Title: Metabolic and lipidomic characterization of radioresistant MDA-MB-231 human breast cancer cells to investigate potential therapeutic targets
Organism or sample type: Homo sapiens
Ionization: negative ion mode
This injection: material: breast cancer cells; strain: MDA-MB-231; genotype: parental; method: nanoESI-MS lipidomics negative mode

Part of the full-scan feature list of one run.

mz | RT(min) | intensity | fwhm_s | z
484.1 | 1.33 | 2.2e3 | 3 | -
838.7 | 1.33 | 2.2e3 | 2 | -
1036.2 | 1.33 | 2.1e3 | 3 | -
592.2 | 1.33 | 5.4e3 | 5 | -
789.4 | 1.33 | 4.8e3 | 3 | -
783.8 | 1.33 | 4.1e3 | 7 | -
776.6 | 1.33 | 3.4e3 | 5 | -
640.0 | 1.33 | 3.1e3 | 9 | -
889.4 | 1.33 | 2.7e3 | 1 | -
764.5 | 1.33 | 2.7e3 | 6 | -
792.5 | 1.33 | 2.7e3 | 3 | -
600.6 | 1.33 | 2.6e3 | 9 | -
628.3 | 1.33 | 2.3e3 | 5 | -
625.2 | 1.33 | 2.3e3 | 7 | -
534.4 | 1.33 | 4.7e3 | 3 | -
559.9 | 1.33 | 4.3e3 | 5 | -
760.9 | 1.33 | 4.2e3 | 1 | -
861.6 | 1.33 | 4.0e3 | 4 | -
567.5 | 1.33 | 3.7e3 | 7 | -
510.5 | 1.33 | 3.2e3 | 3 | -
716.6 | 1.33 | 2.9e3 | 6 | -
507.1 | 1.33 | 2.7e3 | 2 | -
1039.1 | 1.33 | 2.6e3 | 2 | -
749.5 | 1.33 | 2.6e3 | 4 | -
622.1 | 1.33 | 2.5e3 | 6 | -
630.2 | 1.33 | 2.4e3 | 7 | -
643.2 | 1.33 | 2.2e3 | 8 | -
776.8 | 1.33 | 2.2e3 | 1 | -
539.1 | 1.33 | 5.2e3 | 4 | 1
552.2 | 1.33 | 4.1e3 | 6 | -
588.5 | 1.33 | 4.1e3 | 1 | -
613.3 | 1.33 | 3.7e3 | 3 | -
626.1 | 1.33 | 3.3e3 | 8 | -
658.2 | 1.33 | 2.3e3 | 2 | -
866.5 | 1.33 | 2.2e3 | 5 | -
1054.7 | 1.33 | 2.1e3 | 1 | -
1088.8 | 1.33 | 2.0e3 | 3 | -
785.3 | 1.34 | 5.3e3 | 1 | -
836.5 | 1.34 | 4.6e3 | 7 | -
538.4 | 1.34 | 4.1e3 | 1 | -
819.4 | 1.34 | 3.8e3 | 7 | -
588.9 | 1.34 | 3.7e3 | 11 | -
774.6 | 1.34 | 3.2e3 | 7 | -
749.7 | 1.34 | 2.7e3 | 1 | -
556.2 | 1.34 | 2.5e3 | 4 | -
1066.4 | 1.34 | 4.0e3 | 4 | -
566.8 | 1.34 | 3.9e3 | 2 | -
805.5 | 1.34 | 3.7e3 | 8 | -
889.6 | 1.34 | 3.3e3 | 5 | 1
746.6 | 1.34 | 3.1e3 | 9 | -
640.5 | 1.34 | 2.9e3 | 5 | -
642.2 | 1.34 | 2.6e3 | 10 | -
593.0 | 1.34 | 2.5e3 | 2 | -
862.6 | 1.34 | 2.2e3 | 5 | -
617.2 | 1.34 | 3.5e3 | 3 | -
600.2 | 1.34 | 3.1e3 | 6 | -
1030.1 | 1.34 | 2.2e3 | 4 | -
1030.5 | 1.34 | 2.1e3 | 2 | -
733.5 | 1.34 | 2.0e3 | 2 | -
590.1 | 1.34 | 4.4e3 | 4 | -
558.4 | 1.34 | 4.1e3 | 4 | -
837.5 | 1.34 | 2.8e3 | 9 | -
1040.0 | 1.34 | 2.4e3 | 11 | -
551.4 | 1.34 | 2.4e3 | 1 | -
746.4 | 1.34 | 2.3e3 | 7 | -
802.5 | 1.34 | 2.2e3 | 5 | -
865.4 | 1.34 | 2.2e3 | 2 | -
1087.1 | 1.34 | 2.0e3 | 1 | 1
637.1 | 1.34 | 2.0e3 | 3 | -
607.0 | 1.34 | 5.0e3 | 9 | -
597.2 | 1.34 | 3.8e3 | 7 | -
510.4 | 1.34 | 3.3e3 | 8 | -
792.5 | 1.34 | 2.8e3 | 3 | 1
718.3 | 1.34 | 2.4e3 | 1 | -
557.0 | 1.35 | 4.0e3 | 4 | -
1065.5 | 1.35 | 2.8e3 | 9 | -
723.6 | 1.35 | 2.0e3 | 2 | -
592.1 | 1.35 | 5.5e3 | 6 | -
615.6 | 1.35 | 3.7e3 | 1 | -
820.6 | 1.35 | 3.1e3 | 2 | -
722.6 | 1.35 | 2.7e3 | 6 | -
559.8 | 1.35 | 4.0e3 | 5 | -
618.1 | 1.35 | 4.0e3 | 3 | -
591.6 | 1.35 | 3.4e3 | 5 | -
1066.1 | 1.35 | 3.1e3 | 2 | -
775.6 | 1.35 | 2.9e3 | 8 | -
533.8 | 1.35 | 2.6e3 | 2 | -
911.5 | 1.35 | 2.6e3 | 7 | -
575.0 | 1.35 | 2.0e3 | 4 | -
559.3 | 1.35 | 5.2e3 | 4 | -
834.4 | 1.35 | 3.7e3 | 7 | -
591.2 | 1.35 | 3.4e3 | 7 | -
567.7 | 1.35 | 3.4e3 | 1 | -
844.4 | 1.35 | 3.3e3 | 5 | -
540.2 | 1.35 | 3.3e3 | 8 | -
615.3 | 1.35 | 3.1e3 | 3 | -
576.6 | 1.35 | 2.8e3 | 1 | -
859.6 | 1.35 | 2.4e3 | 7 | 1
749.4 | 1.35 | 2.2e3 | 4 | -
627.3 | 1.35 | 2.2e3 | 4 | -
818.4 | 1.36 | 4.9e3 | 6 | -
821.5 | 1.36 | 2.5e3 | 5 | -
1086.7 | 1.36 | 2.2e3 | 6 | -
548.2 | 1.36 | 2.2e3 | 7 | -
1061.1 | 1.36 | 2.1e3 | 3 | -
612.7 | 1.36 | 4.7e3 | 18 | -
560.2 | 1.36 | 3.6e3 | 12 | -
512.1 | 1.36 | 3.0e3 | 9 | 1
1041.7 | 1.36 | 2.7e3 | 10 | -
633.5 | 1.36 | 2.5e3 | 6 | -
834.7 | 1.36 | 3.9e3 | 4 | -
806.6 | 1.36 | 3.3e3 | 6 | -
577.4 | 1.36 | 2.7e3 | 1 | -
806.2 | 1.36 | 2.5e3 | 4 | -
1042.0 | 1.36 | 2.3e3 | 4 | -
656.2 | 1.36 | 2.2e3 | 4 | -
593.4 | 1.36 | 4.4e3 | 2 | -
810.1 | 1.36 | 3.5e3 | 7 | 1
613.6 | 1.36 | 3.3e3 | 8 | -
810.0 | 1.36 | 3.0e3 | 7 | 1
1069.1 | 1.36 | 2.7e3 | 3 | -
764.5 | 1.36 | 2.6e3 | 4 | -
635.1 | 1.36 | 2.5e3 | 10 | -
601.9 | 1.36 | 2.3e3 | 4 | -
758.0 | 1.36 | 4.8e3 | 8 | -
590.1 | 1.36 | 4.5e3 | 5 | -
861.7 | 1.36 | 3.9e3 | 3 | -
639.9 | 1.36 | 2.9e3 | 9 | -
1063.9 | 1.36 | 2.1e3 | 5 | -
759.1 | 1.37 | 4.7e3 | 6 | -
861.9 | 1.37 | 3.1e3 | 1 | -
792.4 | 1.37 | 3.0e3 | 4 | -
831.7 | 1.37 | 3.0e3 | 11 | -
751.5 | 1.37 | 2.7e3 | 1 | -
778.5 | 1.37 | 2.4e3 | 3 | -
1042.4 | 1.37 | 2.4e3 | 5 | -
624.4 | 1.37 | 2.2e3 | 7 | -
538.2 | 1.37 | 5.3e3 | 6 | -
560.4 | 1.37 | 4.4e3 | 6 | -
580.3 | 1.37 | 4.3e3 | 7 | 1
789.7 | 1.37 | 3.9e3 | 2 | -
864.6 | 1.37 | 3.6e3 | 5 | -
632.2 | 1.37 | 3.3e3 | 7 | -
569.3 | 1.37 | 3.3e3 | 6 | -
550.6 | 1.37 | 2.8e3 | 6 | -
630.1 | 1.37 | 2.6e3 | 2 | -
884.6 | 1.37 | 2.2e3 | 7 | -
773.7 | 1.37 | 2.0e3 | 7 | 1
1067.5 | 1.37 | 3.2e3 | 7 | -
1064.6 | 1.37 | 2.8e3 | 5 | 1
630.7 | 1.37 | 2.5e3 | 3 | -
1031.4 | 1.37 | 2.4e3 | 2 | 1
831.1 | 1.37 | 2.4e3 | 11 | -
553.2 | 1.37 | 2.1e3 | 11 | -
618.4 | 1.37 | 2.0e3 | 1 | -
588.2 | 1.37 | 4.3e3 | 8 | -
510.1 | 1.37 | 3.3e3 | 7 | -
817.5 | 1.37 | 2.5e3 | 2 | -
913.6 | 1.37 | 2.2e3 | 3 | -
777.6 | 1.37 | 2.1e3 | 5 | -
842.4 | 1.37 | 2.1e3 | 6 | -
835.7 | 1.37 | 5.3e3 | 2 | -
509.4 | 1.37 | 4.2e3 | 1 | -
550.1 | 1.37 | 4.0e3 | 9 | -
614.4 | 1.37 | 3.1e3 | 12 | -
792.6 | 1.37 | 3.0e3 | 2 | -
598.0 | 1.37 | 2.9e3 | 6 | -
806.6 | 1.37 | 2.9e3 | 6 | -
1040.8 | 1.37 | 2.8e3 | 2 | 1
1012.5 | 1.37 | 2.7e3 | 6 | -
883.8 | 1.37 | 2.7e3 | 4 | 1
626.3 | 1.37 | 2.7e3 | 7 | -
1069.1 | 1.37 | 2.3e3 | 13 | -
830.5 | 1.37 | 2.3e3 | 6 | -
803.4 | 1.37 | 2.0e3 | 2 | -
539.1 | 1.38 | 5.2e3 | 5 | -
611.1 | 1.38 | 5.1e3 | 3 | -
511.1 | 1.38 | 4.4e3 | 8 | 1
1040.7 | 1.38 | 3.0e3 | 5 | 1
1061.1 | 1.38 | 2.9e3 | 2 | -
818.5 | 1.38 | 5.2e3 | 7 | -
864.6 | 1.38 | 3.9e3 | 7 | 1
812.5 | 1.38 | 2.9e3 | 10 | -
732.1 | 1.38 | 2.6e3 | 2 | -
1038.8 | 1.38 | 2.3e3 | 4 | -
642.5 | 1.38 | 2.2e3 | 2 | -
628.1 | 1.38 | 2.0e3 | 4 | -
579.3 | 1.38 | 4.0e3 | 4 | -
557.0 | 1.38 | 3.7e3 | 9 | -
1014.5 | 1.38 | 3.2e3 | 7 | 1
1040.3 | 1.38 | 3.0e3 | 11 | 1
783.6 | 1.38 | 3.0e3 | 6 | -
716.6 | 1.38 | 2.6e3 | 3 | -
1086.7 | 1.38 | 2.5e3 | 1 | 1
1095.7 | 1.38 | 2.2e3 | 1 | -
595.9 | 1.38 | 4.4e3 | 1 | -
558.4 | 1.38 | 4.3e3 | 6 | -
580.5 | 1.38 | 3.8e3 | 4 | -
790.7 | 1.38 | 3.3e3 | 1 | -
598.3 | 1.38 | 3.0e3 | 1 | -
